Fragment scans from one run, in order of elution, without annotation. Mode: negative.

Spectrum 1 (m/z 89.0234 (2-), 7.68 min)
strong (>30%): 89.023
weak (<5%): 67.450 71.013 72.474 77.942 86.360 86.554 87.007 90.694 96.221

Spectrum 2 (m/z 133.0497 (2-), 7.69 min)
strong (>30%): 87.044 133.050
medium (5-30%): 57.034
weak (<5%): 69.033 85.028 115.039 131.034

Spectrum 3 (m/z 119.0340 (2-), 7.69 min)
strong (>30%): 72.992 119.033
medium (5-30%): 70.700 75.007 75.571 86.480 90.670 96.229 107.888 133.736

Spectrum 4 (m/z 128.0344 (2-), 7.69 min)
strong (>30%): 128.035
weak (<5%): 67.234 70.698 76.268 76.289 76.358 79.715 83.478 133.482 138.565

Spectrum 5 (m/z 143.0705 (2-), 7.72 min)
strong (>30%): 143.071
weak (<5%): 83.910 83.981 95.049 96.230 97.064 99.044 125.059 141.055 156.243

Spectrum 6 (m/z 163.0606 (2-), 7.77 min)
strong (>30%): 119.034 163.061
medium (5-30%): 73.029 87.044 101.023 145.050
weak (<5%): 59.013 71.013 91.093 99.008

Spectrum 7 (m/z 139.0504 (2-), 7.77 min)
strong (>30%): 80.037 95.060 121.040 139.051
weak (<5%): 93.045

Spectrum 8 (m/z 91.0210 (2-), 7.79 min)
strong (>30%): 74.990 93.000
medium (5-30%): 59.966 75.961 91.021
weak (<5%): 59.013

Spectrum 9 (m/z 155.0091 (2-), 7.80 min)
strong (>30%): 111.019
weak (<5%): 59.012 111.044 155.009

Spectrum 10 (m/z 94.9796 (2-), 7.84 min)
strong (>30%): 76.969 94.980
weak (<5%): 80.037

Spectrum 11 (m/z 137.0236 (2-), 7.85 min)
strong (>30%): 93.034
medium (5-30%): 137.024

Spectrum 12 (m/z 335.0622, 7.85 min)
strong (>30%): 175.024 335.063
medium (5-30%): 71.013 85.028 87.008 115.003 139.039 165.019 169.050
weak (<5%): 157.050

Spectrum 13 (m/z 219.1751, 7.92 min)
strong (>30%): 219.176
weak (<5%): 77.944 84.033 87.008 107.879 133.065 133.939 138.023

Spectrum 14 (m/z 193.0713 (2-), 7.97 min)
strong (>30%): 101.023 193.072
medium (5-30%): 59.013 71.013 73.028 85.029 86.000 97.028 113.024
weak (<5%): 83.013

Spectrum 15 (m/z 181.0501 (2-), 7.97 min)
strong (>30%): 59.013 137.060 181.050
medium (5-30%): 109.029 109.065 119.049 121.029 135.044 151.040
weak (<5%): 93.033

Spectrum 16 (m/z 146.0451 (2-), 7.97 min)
strong (>30%): 74.024 84.045 98.023 116.035 146.045
medium (5-30%): 76.545 104.033 121.792 155.971 159.077

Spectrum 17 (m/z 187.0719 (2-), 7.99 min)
strong (>30%): 58.029 125.071 127.050 145.061 169.061 187.074
medium (5-30%): 101.071 128.034 143.082
weak (<5%): 85.028

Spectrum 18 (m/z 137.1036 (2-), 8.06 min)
strong (>30%): 137.104
medium (5-30%): 93.034
weak (<5%): 75.917 75.921 82.977 83.012 83.053 86.880 86.917 134.073

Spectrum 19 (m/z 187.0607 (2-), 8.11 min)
strong (>30%): 187.060
medium (5-30%): 58.029 85.028 109.029 125.071 127.050 145.061 169.063
weak (<5%): 71.013 143.081

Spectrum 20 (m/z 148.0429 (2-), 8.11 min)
strong (>30%): 148.042
medium (5-30%): 76.019 79.489 83.083 83.143 83.148 87.060 87.090 95.665 96.230

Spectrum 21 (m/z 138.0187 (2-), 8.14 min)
strong (>30%): 94.029
medium (5-30%): 138.019

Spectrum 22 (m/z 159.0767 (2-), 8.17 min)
strong (>30%): 88.039 159.077
medium (5-30%): 87.055 115.087
weak (<5%): 72.044 77.948 79.620 83.125 98.060 135.045

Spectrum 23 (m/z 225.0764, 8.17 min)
strong (>30%): 101.023 123.044 163.076
medium (5-30%): 122.036 130.065 207.066 225.076
weak (<5%): 95.049 155.948

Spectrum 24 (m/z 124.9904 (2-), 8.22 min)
strong (>30%): 79.956 124.991
medium (5-30%): 94.980 106.980
weak (<5%): 122.975

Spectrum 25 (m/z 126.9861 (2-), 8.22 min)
strong (>30%): 81.952 96.976 126.986
medium (5-30%): 81.960 108.976
weak (<5%): 79.956 96.983 108.984 124.970

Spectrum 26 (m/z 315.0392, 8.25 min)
strong (>30%): 124.991
medium (5-30%): 79.956 94.980
weak (<5%): 106.980 126.986

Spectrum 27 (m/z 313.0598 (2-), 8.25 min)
strong (>30%): 124.991
medium (5-30%): 79.956 94.980
weak (<5%): 106.979

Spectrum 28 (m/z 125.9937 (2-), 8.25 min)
strong (>30%): 79.956 125.994
medium (5-30%): 80.956 94.980 95.978 95.983 107.984
weak (<5%): 123.978

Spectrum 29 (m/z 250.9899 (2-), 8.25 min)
strong (>30%): 124.991
medium (5-30%): 79.956 94.980
weak (<5%): 106.980

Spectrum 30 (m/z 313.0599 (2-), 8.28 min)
strong (>30%): 124.991
medium (5-30%): 79.956 94.980

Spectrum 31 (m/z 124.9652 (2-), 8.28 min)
strong (>30%): 79.956 94.980
medium (5-30%): 106.980
weak (<5%): 122.975

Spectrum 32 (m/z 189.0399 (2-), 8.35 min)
strong (>30%): 129.019 189.040
medium (5-30%): 99.008 129.055 145.061 174.017
weak (<5%): 71.013 86.000 99.081 127.076

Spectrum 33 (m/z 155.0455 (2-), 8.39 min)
strong (>30%): 109.040 155.046
medium (5-30%): 72.992 81.045 93.045 137.035

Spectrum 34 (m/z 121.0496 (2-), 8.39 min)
strong (>30%): 59.013 71.013
medium (5-30%): 89.023 101.023 121.049
weak (<5%): 87.008 133.734

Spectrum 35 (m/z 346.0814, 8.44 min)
strong (>30%): 124.991
medium (5-30%): 79.956 94.980
weak (<5%): 106.980

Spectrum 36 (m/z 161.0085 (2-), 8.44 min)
strong (>30%): 71.013 99.008
weak (<5%): 59.013 68.997 99.044 161.008

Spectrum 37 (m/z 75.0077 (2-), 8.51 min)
strong (>30%): 75.008
weak (<5%): 55.414 58.938 59.966 70.254 70.325 72.992 73.229 73.276 93.000

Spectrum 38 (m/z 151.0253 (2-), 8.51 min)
strong (>30%): 151.026
medium (5-30%): 108.019
weak (<5%): 65.997 123.044 126.030 133.014 136.015

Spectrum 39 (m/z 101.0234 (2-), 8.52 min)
strong (>30%): 55.018 56.995 60.992
medium (5-30%): 54.129 58.936 59.013 64.417 76.639 101.023 107.882

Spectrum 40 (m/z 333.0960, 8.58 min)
strong (>30%): 78.958 197.022 333.096
medium (5-30%): 96.969 215.033

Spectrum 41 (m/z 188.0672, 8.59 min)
strong (>30%): 145.061
medium (5-30%): 58.029 103.050
weak (<5%): 126.100

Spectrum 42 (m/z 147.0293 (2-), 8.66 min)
strong (>30%): 85.028 129.019
medium (5-30%): 72.992 76.696 76.722 80.234 87.799 106.797 133.936 156.219

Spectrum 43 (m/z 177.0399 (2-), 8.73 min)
strong (>30%): 87.008
medium (5-30%): 59.013 71.013 72.992 73.028 85.028 97.028 115.039 177.040
weak (<5%): 129.019

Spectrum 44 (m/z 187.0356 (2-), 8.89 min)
strong (>30%): 116.034 144.029 187.036
medium (5-30%): 72.008 98.024 125.096 143.046
weak (<5%): 99.008

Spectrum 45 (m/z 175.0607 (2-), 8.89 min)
strong (>30%): 85.065 101.023 132.066 175.061
medium (5-30%): 85.029 86.060 87.008 113.060 131.034
weak (<5%): 73.028

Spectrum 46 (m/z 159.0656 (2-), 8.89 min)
strong (>30%): 159.066
medium (5-30%): 83.049 113.060 157.050
weak (<5%): 75.785 79.207 81.033 82.824 82.829 95.049

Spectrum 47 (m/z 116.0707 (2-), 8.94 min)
strong (>30%): 116.071
weak (<5%): 58.938 60.274 64.417 70.698 77.945 83.931 96.228 101.469 107.882

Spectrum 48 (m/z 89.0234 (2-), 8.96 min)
strong (>30%): 89.023
medium (5-30%): 59.012 71.012
weak (<5%): 58.936 70.148 76.323 76.400 79.756 87.008 106.281

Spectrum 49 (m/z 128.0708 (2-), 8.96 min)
strong (>30%): 128.071
weak (<5%): 76.505 76.522 76.527 79.963 79.968 83.622 96.224 107.881 133.707

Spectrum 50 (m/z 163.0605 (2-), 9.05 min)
strong (>30%): 163.061
medium (5-30%): 117.055 145.050
weak (<5%): 57.034 59.013 69.033 71.013 81.033 85.028 161.045

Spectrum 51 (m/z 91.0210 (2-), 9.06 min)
strong (>30%): 74.990 93.000
medium (5-30%): 59.966 75.961 91.021
weak (<5%): 59.012

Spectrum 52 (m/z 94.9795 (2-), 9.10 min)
strong (>30%): 76.969 94.980

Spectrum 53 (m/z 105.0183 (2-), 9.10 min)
strong (>30%): 72.992 105.018
medium (5-30%): 59.013 75.008
weak (<5%): 73.205 77.943 83.474 87.400 107.877 121.787

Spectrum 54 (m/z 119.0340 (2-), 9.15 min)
strong (>30%): 59.013
medium (5-30%): 119.034
weak (<5%): 54.126 73.028 82.914 82.991 82.996 91.088 91.172 95.577

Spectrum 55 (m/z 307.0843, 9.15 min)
strong (>30%): 307.085
medium (5-30%): 175.042
weak (<5%): 61.009 69.034 71.013 83.013 85.009 85.028 131.034 157.030

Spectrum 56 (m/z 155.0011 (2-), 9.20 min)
strong (>30%): 155.001
medium (5-30%): 79.956 94.980
weak (<5%): 80.964 136.991

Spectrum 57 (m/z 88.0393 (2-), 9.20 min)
strong (>30%): 88.039
medium (5-30%): 59.013
weak (<5%): 75.740 77.799 79.119 79.169 82.782 82.812 90.888 96.224

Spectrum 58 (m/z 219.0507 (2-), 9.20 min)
strong (>30%): 87.008 111.008
medium (5-30%): 157.050 219.052
weak (<5%): 67.018 97.028 125.023 159.030 173.009 187.024

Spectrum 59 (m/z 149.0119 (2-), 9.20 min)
strong (>30%): 59.013 131.034
medium (5-30%): 57.034 69.033 71.013 83.013 85.028
weak (<5%): 72.992 73.028 129.018

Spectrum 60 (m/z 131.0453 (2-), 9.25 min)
strong (>30%): 88.039
medium (5-30%): 59.012 85.064
weak (<5%): 70.691 76.649 76.693 80.095 83.779 86.357 107.871

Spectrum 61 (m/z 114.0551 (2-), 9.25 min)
strong (>30%): 114.055
weak (<5%): 64.412 66.034 76.649 80.062 80.067 83.776 83.781 107.873 133.766

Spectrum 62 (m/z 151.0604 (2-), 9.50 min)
strong (>30%): 59.013 71.013 89.023 101.023 151.061
medium (5-30%): 73.028 85.028 119.034 123.044 131.034

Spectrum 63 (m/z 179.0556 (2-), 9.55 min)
strong (>30%): 75.008 179.056
medium (5-30%): 59.013 73.028 143.034 161.045
weak (<5%): 71.012 72.992 99.008 135.043

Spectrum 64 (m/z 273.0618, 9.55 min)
strong (>30%): 125.024 273.062
medium (5-30%): 69.034 183.030
weak (<5%): 71.012 109.028 129.019 137.023 147.029 155.034

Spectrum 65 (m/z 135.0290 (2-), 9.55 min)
strong (>30%): 75.008 135.029
medium (5-30%): 59.013 72.992 87.008 117.019
weak (<5%): 71.013 89.023

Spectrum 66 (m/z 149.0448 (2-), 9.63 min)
strong (>30%): 59.013 131.034 149.045
medium (5-30%): 85.028
weak (<5%): 69.033 70.543 71.013 76.845 83.941 156.355

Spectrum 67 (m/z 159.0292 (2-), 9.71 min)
strong (>30%): 85.028
medium (5-30%): 57.034 72.992 97.029
weak (<5%): 69.034 87.044 129.018 159.029

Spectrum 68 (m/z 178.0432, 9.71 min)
strong (>30%): 72.992 73.995 77.006 85.028 86.032 98.032 130.022 160.033
medium (5-30%): 129.018 178.042

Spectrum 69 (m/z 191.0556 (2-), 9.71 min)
strong (>30%): 191.056
medium (5-30%): 85.028
weak (<5%): 59.013 72.992 87.007 93.034 99.008 111.044 117.018 173.045

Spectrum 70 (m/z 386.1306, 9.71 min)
strong (>30%): 165.040
medium (5-30%): 75.008

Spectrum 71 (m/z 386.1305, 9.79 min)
strong (>30%): 165.040
medium (5-30%): 75.008
weak (<5%): 59.013

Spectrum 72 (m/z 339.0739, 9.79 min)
strong (>30%): 339.075
medium (5-30%): 75.008 165.040 191.037
weak (<5%): 59.012 61.009 85.009 85.028 101.004 173.026

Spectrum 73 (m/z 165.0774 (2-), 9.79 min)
strong (>30%): 75.008
medium (5-30%): 59.013 72.992 129.019 147.029
weak (<5%): 57.033 71.013 85.028 87.008 101.023

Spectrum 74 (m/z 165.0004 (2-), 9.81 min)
strong (>30%): 75.008
medium (5-30%): 59.013 72.992 129.018 147.029
weak (<5%): 57.034 71.013 87.008 99.008 101.023

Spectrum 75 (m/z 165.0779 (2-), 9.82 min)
strong (>30%): 75.008
medium (5-30%): 59.013 72.992 129.018 147.029
weak (<5%): 57.033 71.013 87.008 89.024 101.023

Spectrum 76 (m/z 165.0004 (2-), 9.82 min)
strong (>30%): 75.008 147.029
medium (5-30%): 59.013 72.992 129.018
weak (<5%): 57.033 71.013 87.008 99.008 101.023

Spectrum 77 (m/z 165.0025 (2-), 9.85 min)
strong (>30%): 75.008
medium (5-30%): 59.013 71.013 72.992 129.019 147.029
weak (<5%): 57.033 85.028 87.008 101.023

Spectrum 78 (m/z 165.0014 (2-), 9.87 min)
strong (>30%): 75.008
medium (5-30%): 59.013 72.992 87.008 129.018 147.029
weak (<5%): 57.034 71.013 85.029 101.023

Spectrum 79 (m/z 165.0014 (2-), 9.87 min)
strong (>30%): 75.008
medium (5-30%): 59.013 72.992 129.018 147.029
weak (<5%): 57.033 71.013 87.008 89.023 101.023

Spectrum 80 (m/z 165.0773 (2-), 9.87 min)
strong (>30%): 75.008
medium (5-30%): 59.013 72.992 129.019 147.029
weak (<5%): 57.033 71.013 87.008 89.023 101.024

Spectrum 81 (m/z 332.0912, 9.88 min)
strong (>30%): 165.040 166.043
medium (5-30%): 75.008
weak (<5%): 59.013

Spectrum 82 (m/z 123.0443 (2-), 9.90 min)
strong (>30%): 123.044
medium (5-30%): 93.034 95.049
weak (<5%): 77.945 81.034 83.561 95.013 107.882 108.021 133.845

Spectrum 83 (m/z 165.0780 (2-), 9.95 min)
strong (>30%): 75.008
medium (5-30%): 59.013 72.992 129.018 147.029
weak (<5%): 57.033 71.013 87.008 89.023 101.023

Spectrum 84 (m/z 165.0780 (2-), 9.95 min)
strong (>30%): 75.008
medium (5-30%): 59.013 71.013 72.992 129.019 147.029
weak (<5%): 57.034 85.028 87.008 101.023

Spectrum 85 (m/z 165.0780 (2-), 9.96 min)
strong (>30%): 75.008
medium (5-30%): 59.013 72.992 87.008 129.018 147.029
weak (<5%): 57.033 71.013 89.023 101.023

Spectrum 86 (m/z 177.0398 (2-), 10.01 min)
strong (>30%): 72.992 85.028 87.008 129.019 159.029
medium (5-30%): 57.033 97.029 99.007 147.029 177.040

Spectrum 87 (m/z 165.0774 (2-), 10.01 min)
strong (>30%): 75.008
medium (5-30%): 59.013 72.992 129.018 147.029
weak (<5%): 57.034 71.013 87.008 89.023 101.023

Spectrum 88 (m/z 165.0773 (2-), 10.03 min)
strong (>30%): 75.008
medium (5-30%): 59.013 72.992 87.008 129.018 147.029
weak (<5%): 57.033 71.013 85.028 101.023

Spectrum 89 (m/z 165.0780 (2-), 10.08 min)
strong (>30%): 75.008 147.029
medium (5-30%): 59.013 72.992 129.019
weak (<5%): 57.033 71.013 85.028 87.008 101.023

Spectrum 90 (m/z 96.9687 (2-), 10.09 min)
strong (>30%): 60.992 76.969 78.958 78.965
medium (5-30%): 70.699 79.560 83.270 91.312 94.979 107.886

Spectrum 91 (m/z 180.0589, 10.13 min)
strong (>30%): 162.049 180.059
medium (5-30%): 59.013 60.016 71.013 85.028 86.032 90.026 98.032 132.037

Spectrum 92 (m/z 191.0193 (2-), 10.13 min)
strong (>30%): 85.028 99.008 129.019
medium (5-30%): 71.013 72.992 93.034 111.044 117.018 173.045 191.021

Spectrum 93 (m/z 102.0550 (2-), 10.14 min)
strong (>30%): 102.055
weak (<5%): 75.942 76.005 79.366 79.421 83.014 83.031 83.073 90.955 91.175

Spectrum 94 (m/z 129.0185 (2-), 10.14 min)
strong (>30%): 85.028
medium (5-30%): 57.033 67.018 77.948 79.326 83.010 86.369 117.358 129.018 133.975

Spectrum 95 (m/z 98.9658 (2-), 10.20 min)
strong (>30%): 60.992
medium (5-30%): 54.125 58.933 70.234 70.694 73.268 73.341 76.509 78.965 87.436

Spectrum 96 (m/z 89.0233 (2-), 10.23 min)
strong (>30%): 89.023
weak (<5%): 59.013 71.013 73.339 76.548 76.552 83.680 87.007 96.229 107.883

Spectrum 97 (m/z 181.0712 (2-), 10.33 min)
strong (>30%): 181.072
medium (5-30%): 59.013 71.013 73.028 89.023 101.023 119.034
weak (<5%): 85.029 113.023 163.061

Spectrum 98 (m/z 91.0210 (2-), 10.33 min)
strong (>30%): 74.990 93.000
medium (5-30%): 59.966 75.961 91.021

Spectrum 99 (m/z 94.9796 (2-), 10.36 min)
strong (>30%): 76.969 94.980

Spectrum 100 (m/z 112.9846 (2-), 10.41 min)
strong (>30%): 68.995
medium (5-30%): 112.984

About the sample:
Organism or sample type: Homo sapiens
Instrument: Thermo Q Exactive HF hybrid Orbitrap
Material: feces
Clinical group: peanut allergic
Time: infancy
This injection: allergic infant: Allergic infant; chromatography: HILIC; SeQuant ZIC-pHILIC (150 x 2.1 mm,5um)
Data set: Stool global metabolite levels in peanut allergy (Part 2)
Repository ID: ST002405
